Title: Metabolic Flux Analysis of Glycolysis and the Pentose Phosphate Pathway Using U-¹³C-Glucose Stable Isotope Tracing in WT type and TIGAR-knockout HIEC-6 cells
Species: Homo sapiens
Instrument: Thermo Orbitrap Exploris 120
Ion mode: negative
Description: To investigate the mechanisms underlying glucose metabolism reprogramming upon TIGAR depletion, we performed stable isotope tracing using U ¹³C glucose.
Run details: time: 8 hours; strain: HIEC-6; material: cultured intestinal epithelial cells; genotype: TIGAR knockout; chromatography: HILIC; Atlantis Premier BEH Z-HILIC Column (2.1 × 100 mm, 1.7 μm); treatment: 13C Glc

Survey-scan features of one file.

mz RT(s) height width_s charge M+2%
455.013 245 7.9e5 4 - -
76.256 245 6.4e5 5 - -
774.994 245 5.1e5 2 - -
137.759 245 5.1e5 10 - -
76.256 245 3.7e5 2 - -
364.979 245 1.1e6 5 - -
282.976 245 9.9e5 4 - -
390.034 245 8.0e5 3 - -
691.997 245 5.3e5 3 - -
636.043 246 1.5e6 9 - -
718.046 246 1.7e6 7 - -
469.012 246 1.2e6 4 - -
701.023 246 1.1e6 11 - -
1043.552 246 8.3e5 4 - -
96.757 246 6.7e5 2 - -
472.037 246 1.3e6 5 - -
879.073 246 7.0e5 5 - -
855.000 246 6.6e5 4 - -
1020.084 247 1.4e6 2 - -
969.387 247 4.7e5 4 - -
373.011 247 1.1e6 6 - -
469.050 247 1.2e6 1 - -
117.258 248 4.5e5 8 - -
633.069 248 1.1e6 4 - -
591.024 248 6.1e5 11 - -
961.549 248 1.4e6 8 - -
387.011 248 1.6e6 10 - -
1014.029 248 1.5e6 5 - -
658.000 248 6.7e5 9 - -
528.985 248 5.9e5 5 - -
410.987 249 1.2e6 12 - -
158.260 249 4.2e5 3 - -
305.035 249 1.6e6 5 - -
932.027 249 1.0e6 12 - -
480.001 249 7.5e5 6 - -
606.748 249 7.4e5 6 - -
1043.552 249 6.3e5 6 - -
124.002 250 6.8e5 11 - -
469.001 250 4.7e5 2 - -
904.009 250 1.2e6 7 - -
1026.009 250 1.1e6 3 - -
551.004 250 1.1e6 4 - -
973.529 250 9.3e5 6 - -
455.014 250 6.8e5 6 - -
891.025 251 6.3e5 3 - -
932.528 251 6.0e5 2 - -
305.038 251 5.8e5 3 - -
1014.531 251 9.3e5 7 - -
633.001 251 9.2e5 1 - -
961.079 251 5.0e5 2 - -
986.011 251 1.1e6 9 - -
96.757 251 4.9e5 4 - -
76.256 251 4.5e5 2 - -
649.009 252 1.1e6 9 - -
920.548 252 6.2e5 4 - -
140.999 252 4.2e5 2 - -
973.028 252 1.3e6 6 - -
645.989 252 1.0e6 8 - -
731.012 252 8.5e5 12 - -
387.048 252 4.9e5 3 - -
141.034 252 3.6e5 3 - -
76.256 252 3.2e5 3 - -
728.993 252 2.7e5 5 - -
972.549 252 2.7e5 2 - -
633.069 252 6.3e5 3 - -
403.000 252 3.1e5 6 - -
740.003 253 8.9e5 12 - -
551.059 253 7.0e5 3 - -
862.003 253 6.7e5 5 - -
365.064 253 2.6e5 5 - -
482.987 253 6.1e5 10 - -
692.991 253 3.1e5 2 - -
427.019 254 7.3e5 11 - -
727.992 254 5.6e5 6 - -
726.994 254 4.7e5 4 - -
944.507 254 4.5e5 3 - -
823.008 254 3.9e5 3 - -
308.031 254 2.3e5 3 - -
145.966 254 2.1e5 2 - -
518.028 254 1.7e6 2 - -
345.015 254 1.1e6 9 - -
509.022 254 1.1e6 9 - -
1026.511 254 4.4e5 3 - -
130.087 254 4.3e5 3 - -
808.997 254 3.6e5 3 - -
600.031 254 1.7e6 2 1 -
354.022 254 1.5e6 2 - -
436.025 254 1.5e6 2 1 -
480.985 254 1.5e6 9 - -
764.037 254 1.1e6 3 1 -
928.043 254 5.5e5 1 - -
846.040 254 4.7e5 3 - -
575.997 254 2.9e5 5 - -
682.034 254 1.7e6 2 1 -
563.986 254 1.1e6 10 - -
492.990 254 1.1e6 8 - -
272.019 254 8.3e5 2 - -
944.007 254 7.3e5 6 - -
562.988 254 6.4e5 11 - -
482.980 254 5.3e5 2 - -
809.996 254 4.1e5 3 - -
365.032 254 3.8e5 6 - -
249.053 254 2.6e5 2 - -
646.989 254 2.5e5 3 - -
398.982 255 8.2e5 9 - -
972.532 255 1.7e5 1 - -
316.979 255 6.1e5 12 - -
447.035 255 5.4e5 9 - -
955.987 255 4.7e5 4 - -
644.991 255 4.5e5 6 - -
73.029 255 2.4e5 4 - -
873.985 255 5.7e5 2 - -
283.029 255 5.6e5 7 - -
223.028 255 5.6e5 2 - -
305.012 255 5.5e5 3 - -
780.001 255 4.6e5 4 - -
895.018 255 2.9e5 6 - -
318.974 255 2.6e5 4 - -
659.002 255 2.0e5 3 - -
263.013 255 4.2e5 7 - -
483.986 255 2.6e5 2 - -
891.999 255 2.1e5 4 - -
914.986 256 4.8e5 3 - -
862.505 256 4.0e5 5 - -
400.984 256 2.5e5 4 - -
915.960 256 2.3e5 2 - -
1008.969 256 5.4e5 7 - -
400.977 256 2.9e5 10 - -
854.999 256 2.1e5 1 - -
319.095 256 1.8e5 3 - -
985.509 256 5.1e5 5 - -
305.014 256 3.5e5 2 - -
1037.990 256 2.9e5 3 - -
839.461 256 2.0e5 4 - -
926.967 257 6.1e5 5 - -
996.990 257 3.4e5 4 - -
915.487 257 3.2e5 5 - -
778.992 257 3.0e5 7 - -
860.995 257 2.9e5 2 - -
803.962 257 2.6e5 6 - -
567.006 257 7.5e5 12 - -
813.015 257 4.9e5 11 1 -
832.983 257 4.8e5 4 2 -
844.964 257 4.5e5 5 - -
317.977 257 1.4e6 12 - -
127.001 257 4.4e5 5 - -
874.486 257 2.8e5 4 - -
791.982 257 3.9e5 6 2 -
750.980 257 3.8e5 5 - -
977.021 257 2.8e5 3 - -
116.072 257 1.8e5 6 - -
564.985 258 2.5e5 6 - -
973.029 258 2.2e5 1 - -
956.489 258 2.1e5 3 - -
209.004 258 1.9e5 5 - -
201.025 258 9.7e5 12 - -
885.965 258 2.8e5 4 2 -
762.961 258 2.5e5 7 - -
820.063 258 3.2e5 3 - -
696.989 258 2.1e5 11 - -
732.016 258 2.1e5 6 - -
783.026 258 2.0e5 4 - -
751.481 258 1.7e5 3 - -
423.112 258 1.3e6 3 1 -
483.133 258 2.3e5 3 - -
1020.951 258 1.7e5 3 - -
164.039 259 1.6e6 2 - -
236.971 259 1.4e6 9 - -
505.115 259 2.5e5 3 - -
650.013 259 2.3e5 6 - -
119.017 259 5.6e5 2 - -
656.057 259 4.6e5 2 1 -
709.979 259 2.5e5 5 - -
203.023 259 1.9e5 9 - -
574.054 260 5.7e5 3 1 -
223.028 260 5.3e5 4 - -
410.048 260 4.0e5 4 1 -
738.060 260 3.0e5 4 - -
668.952 260 2.0e5 10 - -
158.939 260 7.5e5 2 - -
218.958 260 2.8e5 14 - -
116.929 260 8.0e5 4 - -
832.959 260 1.8e5 10 - -
754.973 260 1.7e5 11 - -
836.976 260 1.7e5 9 - -
236.977 260 4.3e5 15 - -
328.045 260 2.3e5 4 - -
179.056 260 1.9e5 7 - -
492.051 261 5.3e5 4 - -
141.013 261 3.5e5 2 - -
335.148 261 2.6e5 3 - -
259.091 261 6.7e5 3 - -
343.125 261 2.4e5 2 - -
92.034 261 2.3e5 7 - -
74.025 261 9.2e5 5 - -
119.017 261 8.7e5 3 - -
305.079 261 7.1e5 3 1 -
203.029 261 2.7e5 3 - -
154.947 261 2.3e5 2 - -
351.067 261 1.9e5 2 - -
